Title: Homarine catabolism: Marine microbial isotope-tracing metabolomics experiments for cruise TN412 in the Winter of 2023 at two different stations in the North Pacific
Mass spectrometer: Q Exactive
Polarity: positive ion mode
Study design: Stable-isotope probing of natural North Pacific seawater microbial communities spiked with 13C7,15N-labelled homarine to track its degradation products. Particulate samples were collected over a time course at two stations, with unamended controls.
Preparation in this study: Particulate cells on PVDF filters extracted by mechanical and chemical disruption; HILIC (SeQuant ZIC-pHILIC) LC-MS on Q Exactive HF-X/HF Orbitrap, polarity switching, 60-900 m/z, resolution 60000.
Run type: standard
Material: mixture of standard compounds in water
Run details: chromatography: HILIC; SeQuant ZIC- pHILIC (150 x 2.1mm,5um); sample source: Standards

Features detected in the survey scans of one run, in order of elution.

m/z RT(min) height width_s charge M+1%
304.926 24.58 3.6e4 51 - -
412.854 24.58 3.4e4 50 - -
152.965 24.58 2.5e4 6 - -
69.071 24.58 2.4e4 27 - -
162.929 24.60 1.3e5 59 - -
127.075 24.60 4.9e4 22 - -
144.077 24.60 4.0e4 31 - -
100.087 24.60 4.0e4 11 - -
155.093 24.60 2.5e4 13 - -
105.066 24.60 2.5e4 11 - -
78.014 24.62 1.1e5 22 - -
197.017 24.62 3.0e4 32 - -
219.983 24.62 2.9e4 39 - -
238.955 24.62 2.7e4 36 - -
125.060 24.62 2.7e4 25 - -
276.196 24.62 2.6e4 14 - -
240.931 24.63 4.6e4 45 - -
196.938 24.63 3.7e4 27 - -
358.879 24.63 3.0e4 7 - -
199.996 24.63 2.6e4 8 - -
280.911 24.65 1.1e5 56 - -
116.002 24.65 7.0e4 125 - -
141.091 24.65 6.3e4 61 - -
136.062 24.65 5.5e4 35 - -
340.915 24.65 4.6e4 38 - -
240.919 24.65 4.1e4 51 - -
320.904 24.65 3.0e4 34 - -
233.122 24.65 2.5e4 9 - -
119.086 24.65 2.4e4 22 - -
135.077 24.69 2.5e4 20 - -
101.026 24.69 2.5e4 23 - -
94.046 24.69 2.5e4 9 - -
124.041 24.71 4.5e4 22 - -
264.934 24.71 4.2e4 55 - -
332.894 24.71 4.1e4 45 - -
139.098 24.71 3.4e4 51 - -
422.895 24.71 3.0e4 37 - -
120.973 24.72 5.7e4 33 - -
149.117 24.72 3.1e4 9 - -
86.097 24.74 2.6e4 17 - -
144.077 24.77 2.3e4 13 - -
500.870 24.77 2.3e4 22 - -
532.439 24.79 2.8e4 18 - -
130.958 24.79 2.8e4 12 - -
174.113 24.79 2.6e4 14 - -
90.056 24.80 5.9e4 31 - -
123.067 24.80 3.9e4 37 - -
113.964 24.80 3.8e4 26 - -
462.147 24.80 3.0e4 33 - -
112.062 24.82 7.6e4 11 - -
142.061 24.82 4.6e4 60 - -
220.944 24.82 2.8e4 24 - -
98.097 24.82 2.4e4 11 - -
422.869 24.82 2.4e4 15 - -
296.910 24.82 2.3e4 17 - -
252.046 24.83 4.8e4 10 - -
159.023 24.85 2.5e4 7 - -
144.927 24.86 1.5e5 25 - -
121.019 24.86 3.4e4 15 - -
246.936 24.86 3.4e4 48 - -
372.874 24.86 2.7e4 7 - -
144.982 24.86 2.6e4 10 - -
440.879 24.86 2.6e4 5 - -
312.907 24.88 1.3e5 50 - -
356.897 24.88 5.8e4 16 - -
127.075 24.88 5.0e4 5 - -
352.900 24.88 4.7e4 46 - -
526.883 24.88 3.9e4 14 - -
250.892 24.88 3.8e4 15 - -
332.894 24.88 3.5e4 6 - -
259.147 24.89 1.3e5 52 - -
268.893 24.89 1.1e5 50 - -
418.872 24.89 4.0e4 12 - -
212.936 24.89 3.1e4 8 - -
184.920 24.89 2.9e4 21 - -
358.919 24.89 2.9e4 5 - -
464.883 24.91 4.4e4 8 - -
252.928 24.91 3.9e4 4 - -
296.045 24.91 2.9e4 22 - -
446.846 24.91 2.7e4 5 - -
286.928 24.92 1.7e5 50 - -
378.879 24.92 1.0e5 46 - -
380.874 24.92 6.2e4 7 - -
484.844 24.92 4.7e4 8 - -
486.865 24.92 4.2e4 8 - -
477.837 24.92 3.7e4 6 - -
220.957 24.92 3.7e4 7 - -
274.936 24.92 2.7e4 5 - -
422.894 24.92 2.4e4 6 - -
296.918 24.94 8.9e4 9 - -
208.939 24.94 3.9e4 6 - -
64.017 24.94 3.7e4 23 - -
506.852 24.94 3.6e4 10 - -
92.035 24.94 3.4e4 11 - -
78.956 24.94 3.2e4 19 - -
548.866 24.94 3.2e4 5 - -
